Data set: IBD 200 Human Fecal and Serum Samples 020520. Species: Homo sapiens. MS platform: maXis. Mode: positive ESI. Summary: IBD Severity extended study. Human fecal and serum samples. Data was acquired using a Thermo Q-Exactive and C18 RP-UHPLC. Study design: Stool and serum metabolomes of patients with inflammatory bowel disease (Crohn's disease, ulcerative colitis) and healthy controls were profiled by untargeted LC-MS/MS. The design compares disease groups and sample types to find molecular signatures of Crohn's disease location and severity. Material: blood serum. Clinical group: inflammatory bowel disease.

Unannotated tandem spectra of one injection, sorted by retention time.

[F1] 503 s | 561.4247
123.037:304 264.269:352 279.160:318 435.191:275 543.393:371 559.423:999 559.524:328

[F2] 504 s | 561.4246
237.116:300 413.305:295 559.127:999 559.394:368

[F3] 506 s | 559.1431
226.957:652 281.171:581 357.066:999 477.248:581 557.416:612

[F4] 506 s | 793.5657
184.072:999 185.075:146 186.081:44 542.485:49 666.481:93 667.486:44 725.559:185 726.560:85

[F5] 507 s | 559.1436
181.084:690 226.036:761 283.222:690 284.045:999 288.011:726

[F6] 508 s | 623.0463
291.937:55 331.952:84 351.959:80 352.942:56 354.935:43 393.968:168 413.975:169 415.966:125 455.986:210 456.986:44 457.982:51 475.991:213 477.993:238 540.007:999 541.007:92 558.018:331

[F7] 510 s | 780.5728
184.072:999 185.073:66 666.485:104 725.558:169 726.554:53

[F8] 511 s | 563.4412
247.166:205 268.075:50 339.250:999 340.251:197 343.192:66 560.137:136 560.397:64 561.133:144 561.423:57

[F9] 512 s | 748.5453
89.059:65 95.085:58 133.085:60 146.981:111 184.072:999 185.072:45 364.262:66 385.274:265 386.280:79 568.501:98 569.451:72 692.498:73 693.457:70 693.498:42 746.613:55

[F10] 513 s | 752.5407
89.056:63 133.088:64 146.979:148 147.099:51 177.115:61 184.072:999 279.268:79 385.276:88 386.281:77 568.506:156 569.451:81 569.511:67 636.433:67 692.496:160 693.446:134 693.496:93 694.449:57 726.552:51

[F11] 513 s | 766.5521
89.056:43 101.058:56 133.083:69 137.092:46 161.131:51 184.072:999 185.074:107 339.291:222 340.296:62 373.307:53 533.291:74 625.521:383 626.517:125 627.522:77 666.479:62 709.511:79 725.567:116 763.518:63

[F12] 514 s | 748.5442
86.095:60 89.058:44 145.117:44 146.981:63 159.116:44 184.072:999 185.072:112 274.172:46 364.266:103 385.273:389 386.272:111 568.502:98 569.448:56 692.507:130 693.438:48 693.504:63 694.495:44 746.606:108
